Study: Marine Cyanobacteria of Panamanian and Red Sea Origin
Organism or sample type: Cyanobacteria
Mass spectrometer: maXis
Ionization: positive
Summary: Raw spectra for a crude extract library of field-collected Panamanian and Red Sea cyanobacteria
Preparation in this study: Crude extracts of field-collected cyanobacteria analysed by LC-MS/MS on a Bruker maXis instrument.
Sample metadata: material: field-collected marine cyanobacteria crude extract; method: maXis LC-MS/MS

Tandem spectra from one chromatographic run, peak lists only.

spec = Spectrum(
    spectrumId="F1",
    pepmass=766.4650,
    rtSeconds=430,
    moz=np.array([107.0813, 147.0828, 148.9823, 208.1114, 208.1430, 277.1698, 318.2025, 320.2554, 333.1747, 357.3093, 367.2242, 448.2612, 492.2709, 545.3801, 547.8298, 585.3212, 764.4842, 766.4739]),
    height=np.array([5, 8, 7, 6, 6, 6, 6, 6, 7, 6, 7, 6, 6, 7, 10, 7, 9, 100])
)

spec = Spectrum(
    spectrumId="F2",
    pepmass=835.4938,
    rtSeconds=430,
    moz=np.array([89.9028, 211.1088, 235.0970, 330.0926, 381.7046, 427.2407, 429.2649, 469.2823, 520.2499, 547.8282, 548.3120, 554.3368, 642.3512, 670.3547, 671.3762, 797.4492, 833.4409, 835.5007]),
    height=np.array([8, 12, 8, 8, 8, 9, 8, 8, 8, 10, 8, 8, 8, 12, 8, 8, 11, 100])
)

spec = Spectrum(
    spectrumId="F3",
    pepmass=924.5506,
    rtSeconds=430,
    moz=np.array([202.1469, 255.0694, 345.0996, 351.0438, 357.1927, 415.3131, 508.7421, 539.3663, 547.8282, 548.3301, 549.3610, 591.8253, 675.3935, 677.9747, 733.9084, 922.0114, 923.0103, 924.5538]),
    height=np.array([9, 8, 10, 9, 12, 9, 9, 12, 41, 26, 9, 9, 9, 11, 9, 100, 29, 44])
)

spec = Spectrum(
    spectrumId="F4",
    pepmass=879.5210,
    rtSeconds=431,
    moz=np.array([144.0618, 205.0814, 216.0851, 227.1985, 228.1998, 361.2390, 401.2487, 455.2786, 487.2888, 493.7859, 547.8350, 548.3265, 548.8239, 663.4014, 825.5814, 875.5677, 876.5463, 879.5292]),
    height=np.array([6, 5, 6, 6, 6, 6, 5, 5, 5, 5, 5, 6, 5, 5, 5, 6, 5, 100])
)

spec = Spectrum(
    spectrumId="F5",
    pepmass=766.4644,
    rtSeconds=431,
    moz=np.array([147.0443, 211.0945, 227.2011, 247.1780, 356.2238, 380.1754, 389.2253, 400.7310, 409.2547, 423.2816, 427.2505, 547.8334, 548.8326, 609.3953, 661.3623, 764.3637, 764.4572, 766.4706]),
    height=np.array([8, 8, 24, 7, 7, 6, 6, 7, 10, 6, 11, 6, 9, 8, 6, 10, 6, 100])
)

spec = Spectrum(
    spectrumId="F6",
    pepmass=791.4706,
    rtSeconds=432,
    moz=np.array([184.0709, 193.0851, 223.0962, 368.2377, 387.2335, 391.2470, 402.2413, 409.2552, 410.2643, 427.2360, 447.9222, 548.3260, 554.8355, 556.8308, 758.4880, 789.4170, 789.4960, 791.4752]),
    height=np.array([7, 6, 7, 7, 6, 8, 8, 19, 9, 11, 7, 8, 6, 6, 7, 9, 11, 100])
)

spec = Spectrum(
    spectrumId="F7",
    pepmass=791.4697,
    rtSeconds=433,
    moz=np.array([211.0943, 227.2025, 313.2723, 347.1982, 385.2287, 401.2186, 409.2517, 414.7669, 426.6949, 521.3311, 547.8274, 548.3288, 549.3448, 574.7320, 607.2632, 789.4175, 789.5431, 791.4753]),
    height=np.array([4, 6, 5, 4, 5, 5, 6, 4, 4, 4, 6, 9, 4, 4, 4, 6, 4, 100])
)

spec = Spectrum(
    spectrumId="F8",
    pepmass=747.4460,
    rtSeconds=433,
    moz=np.array([130.0930, 211.1352, 227.1972, 277.1660, 298.2375, 299.2433, 319.1927, 338.1490, 344.2523, 361.2332, 364.2508, 367.2244, 447.9210, 546.5269, 547.8321, 548.3351, 745.4352, 747.4492]),
    height=np.array([7, 7, 15, 7, 14, 8, 10, 7, 9, 18, 9, 13, 10, 7, 9, 11, 9, 100])
)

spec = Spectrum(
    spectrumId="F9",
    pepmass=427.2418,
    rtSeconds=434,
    moz=np.array([93.0702, 123.1217, 133.0979, 147.1161, 161.1321, 174.1339, 187.1469, 227.2016, 229.1945, 267.7022, 307.2022, 309.2181, 367.2264, 368.2285, 369.2388, 370.2477, 385.2234, 427.2454]),
    height=np.array([4, 4, 4, 4, 4, 3, 4, 5, 4, 3, 5, 16, 100, 31, 18, 4, 4, 40])
)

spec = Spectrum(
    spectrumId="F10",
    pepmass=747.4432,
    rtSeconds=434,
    moz=np.array([90.9355, 123.8675, 162.1060, 196.1355, 299.2397, 335.2403, 361.2389, 367.2171, 368.2475, 406.1281, 416.2342, 453.2400, 547.8234, 549.3337, 558.2073, 569.3730, 729.5247, 747.4504]),
    height=np.array([6, 6, 5, 5, 6, 5, 6, 6, 7, 5, 5, 5, 10, 6, 5, 5, 5, 100])
)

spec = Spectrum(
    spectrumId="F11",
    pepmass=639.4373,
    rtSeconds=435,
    moz=np.array([137.0955, 143.0875, 169.1052, 184.0712, 227.2003, 290.0493, 305.2032, 370.7260, 389.2013, 398.7385, 448.9265, 475.2117, 524.2365, 597.2661, 609.4243, 637.2621, 637.4380, 639.4423]),
    height=np.array([9, 6, 6, 8, 17, 6, 7, 7, 7, 6, 7, 6, 7, 7, 6, 8, 12, 100])
)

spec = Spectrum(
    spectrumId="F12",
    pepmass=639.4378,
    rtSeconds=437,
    moz=np.array([147.0876, 171.1416, 184.0676, 208.1372, 227.1993, 301.1359, 361.2273, 365.1358, 372.6894, 399.2310, 440.7973, 457.2112, 490.3048, 607.4042, 609.4413, 636.3591, 637.4220, 639.4444]),
    height=np.array([4, 3, 4, 4, 7, 4, 4, 4, 3, 3, 3, 3, 4, 4, 4, 3, 6, 100])
)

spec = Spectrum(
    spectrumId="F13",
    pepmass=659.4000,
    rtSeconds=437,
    moz=np.array([100.1115, 144.1028, 162.1119, 170.1141, 198.1093, 252.1215, 284.1510, 308.1955, 582.8431, 583.3488, 600.8779, 601.3786, 601.8812, 636.3939, 652.4111, 652.9124, 653.4133, 659.3951]),
    height=np.array([33, 22, 76, 22, 23, 16, 18, 22, 19, 25, 17, 23, 17, 22, 53, 38, 17, 100])
)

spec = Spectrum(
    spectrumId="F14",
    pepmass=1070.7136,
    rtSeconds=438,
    moz=np.array([156.1004, 168.1027, 282.1820, 283.1992, 296.1983, 298.2134, 338.2414, 395.2634, 409.2811, 547.8311, 548.3336, 549.3629, 563.3783, 662.4478, 1056.7042, 1057.7086, 1058.7094, 1070.7209]),
    height=np.array([19, 16, 19, 20, 19, 18, 15, 39, 38, 29, 26, 26, 16, 30, 89, 52, 19, 100])
)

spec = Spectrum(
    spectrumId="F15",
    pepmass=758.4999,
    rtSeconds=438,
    moz=np.array([100.1119, 111.1152, 134.0950, 139.1118, 171.1373, 191.1171, 219.1092, 266.2093, 270.2397, 291.1699, 298.2372, 299.2405, 300.2474, 629.4271, 630.4265, 631.4348, 632.4390, 756.5212]),
    height=np.array([7, 5, 12, 24, 29, 4, 5, 5, 4, 7, 100, 26, 6, 61, 21, 7, 4, 13])
)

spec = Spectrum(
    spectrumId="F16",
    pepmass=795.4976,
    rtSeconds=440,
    moz=np.array([166.1185, 168.1005, 199.1100, 227.1423, 227.2008, 246.1126, 391.2308, 547.5490, 547.8290, 548.3285, 548.8247, 555.3438, 665.1724, 756.6132, 791.5610, 792.4833, 793.4781, 795.5078]),
    height=np.array([8, 13, 8, 8, 8, 8, 7, 8, 44, 29, 10, 8, 8, 8, 7, 9, 8, 100])
)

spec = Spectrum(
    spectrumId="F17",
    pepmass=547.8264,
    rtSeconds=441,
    moz=np.array([140.1057, 168.1011, 184.0699, 196.1322, 197.1356, 314.1909, 343.1960, 357.2017, 366.1961, 392.7315, 393.2392, 399.7368, 463.7728, 469.2752, 533.8365, 545.3333, 546.2993, 547.8300]),
    height=np.array([3, 9, 2, 7, 2, 2, 3, 2, 2, 10, 6, 2, 2, 4, 3, 2, 2, 100])
)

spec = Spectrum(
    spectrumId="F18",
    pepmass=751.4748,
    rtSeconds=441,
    moz=np.array([138.1019, 139.1094, 164.1199, 176.1550, 227.1319, 309.2174, 313.2661, 369.2522, 425.3269, 429.2601, 547.8236, 548.3365, 548.8434, 558.8737, 627.4098, 695.4781, 749.5197, 751.4794]),
    height=np.array([6, 7, 6, 6, 6, 11, 7, 10, 10, 10, 13, 8, 7, 6, 12, 6, 6, 100])
)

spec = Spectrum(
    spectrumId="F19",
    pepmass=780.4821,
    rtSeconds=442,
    moz=np.array([171.1395, 298.2391, 313.1564, 370.1747, 371.1786, 405.3112, 483.2564, 484.2505, 493.2339, 494.2485, 539.8297, 547.8302, 548.3343, 554.8513, 566.3148, 630.4360, 778.4716, 780.4871]),
    height=np.array([1, 1, 1, 2, 1, 2, 1, 1, 2, 1, 1, 2, 2, 1, 1, 1, 3, 100])
)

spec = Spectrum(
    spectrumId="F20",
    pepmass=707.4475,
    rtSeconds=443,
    moz=np.array([109.0628, 147.1163, 154.0519, 309.2213, 369.2408, 429.2687, 430.2568, 519.2019, 547.8321, 548.3256, 703.4220, 704.4232, 705.3480, 707.4536]),
    height=np.array([6, 7, 7, 16, 8, 24, 13, 8, 4, 4, 9, 4, 7, 100])
)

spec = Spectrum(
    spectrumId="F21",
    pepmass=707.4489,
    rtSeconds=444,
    moz=np.array([155.0038, 184.0773, 197.1335, 227.2030, 251.1709, 306.2290, 309.2152, 310.2070, 317.2504, 363.2495, 429.2570, 447.9214, 481.2570, 539.8395, 540.3312, 547.8245, 548.3236, 707.4541]),
    height=np.array([7, 9, 7, 6, 8, 7, 12, 9, 6, 7, 13, 7, 6, 11, 7, 17, 12, 100])
)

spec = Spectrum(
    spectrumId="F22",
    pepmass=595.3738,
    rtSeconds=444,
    moz=np.array([137.1010, 184.0703, 227.2002, 277.2180, 295.1556, 297.2841, 357.2225, 398.7320, 409.2029, 477.2688, 509.2575, 547.2383, 551.3146, 553.2424, 553.3137, 595.3784]),
    height=np.array([9, 28, 12, 6, 10, 6, 8, 17, 6, 9, 8, 5, 6, 10, 6, 100])
)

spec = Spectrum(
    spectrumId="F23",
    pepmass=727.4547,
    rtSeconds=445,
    moz=np.array([105.0747, 171.1051, 184.0717, 209.0821, 231.1372, 256.1280, 385.7638, 398.7328, 468.9545, 539.8229, 540.8518, 547.8284, 557.3603, 557.8093, 571.3656, 665.4509, 725.4583, 727.4617]),
    height=np.array([7, 7, 10, 7, 8, 7, 8, 6, 7, 7, 6, 12, 14, 6, 7, 6, 7, 100])
)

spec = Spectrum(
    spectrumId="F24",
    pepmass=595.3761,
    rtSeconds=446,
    moz=np.array([133.0940, 184.0748, 227.1989, 278.0734, 301.1400, 302.1515, 307.1610, 316.1790, 317.2037, 317.6908, 399.2268, 439.2078, 450.3015, 512.7693, 538.2504, 592.3471, 593.3367, 595.3822]),
    height=np.array([6, 40, 18, 7, 13, 7, 9, 7, 15, 7, 6, 9, 7, 7, 6, 5, 5, 100])
)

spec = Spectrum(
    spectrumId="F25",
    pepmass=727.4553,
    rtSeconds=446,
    moz=np.array([127.0304, 137.0941, 171.1130, 199.1307, 199.1634, 200.1329, 361.2326, 362.2283, 369.1998, 387.2514, 540.8404, 548.3381, 557.3735, 557.8448, 558.3522, 723.5112, 725.3237, 727.4641]),
    height=np.array([9, 10, 9, 12, 9, 9, 9, 19, 9, 10, 13, 9, 9, 10, 14, 10, 9, 100])
)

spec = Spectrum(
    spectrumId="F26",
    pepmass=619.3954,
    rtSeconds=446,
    moz=np.array([111.1162, 139.0384, 175.1046, 177.1059, 247.2091, 291.1886, 329.2175, 337.7169, 341.2123, 343.2206, 365.2504, 398.7302, 433.7274, 443.3616, 447.9199, 453.9129, 617.4179, 619.3998]),
    height=np.array([7, 6, 6, 5, 7, 6, 4, 7, 6, 4, 5, 6, 6, 6, 5, 6, 9, 100])
)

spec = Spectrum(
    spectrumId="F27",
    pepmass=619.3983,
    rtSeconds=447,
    moz=np.array([167.1105, 265.2634, 268.1672, 314.2810, 341.2137, 342.2145, 398.7263, 399.7397, 426.3528, 443.3529, 446.7589, 447.9198, 448.9179, 491.2738, 616.3555, 616.8217, 617.4219, 619.4024]),
    height=np.array([5, 5, 5, 4, 7, 5, 13, 5, 7, 4, 5, 5, 6, 7, 5, 6, 10, 100])
)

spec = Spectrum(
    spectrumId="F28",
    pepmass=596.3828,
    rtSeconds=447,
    moz=np.array([184.0728, 193.0777, 227.1979, 254.2186, 307.2600, 317.2065, 319.2203, 357.1941, 361.1350, 397.7421, 398.7261, 399.2349, 436.7144, 439.2137, 453.9253, 535.1956, 559.2523, 596.3857]),
    height=np.array([60, 9, 34, 9, 9, 10, 12, 10, 9, 9, 12, 12, 9, 9, 9, 9, 9, 100])
)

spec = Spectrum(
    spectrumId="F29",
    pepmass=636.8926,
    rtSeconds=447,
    moz=np.array([147.0826, 184.0755, 199.1436, 242.7668, 317.2113, 341.2066, 357.2188, 359.2199, 361.2372, 371.2419, 398.7318, 399.7397, 425.3003, 425.3430, 443.3504, 518.7219, 549.3606, 634.4462]),
    height=np.array([31, 50, 31, 23, 44, 46, 24, 21, 100, 21, 20, 20, 19, 33, 22, 21, 21, 75])
)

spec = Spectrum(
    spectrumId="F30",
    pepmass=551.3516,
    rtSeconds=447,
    moz=np.array([114.0876, 140.1078, 168.0995, 227.2001, 228.2045, 310.1429, 338.2421, 359.2188, 393.2341, 465.2480, 495.3360, 505.2442, 521.2478, 547.8229, 548.3295, 548.8298, 549.3742, 551.3517]),
    height=np.array([16, 12, 29, 12, 13, 12, 10, 14, 17, 16, 14, 12, 16, 20, 32, 21, 44, 100])
)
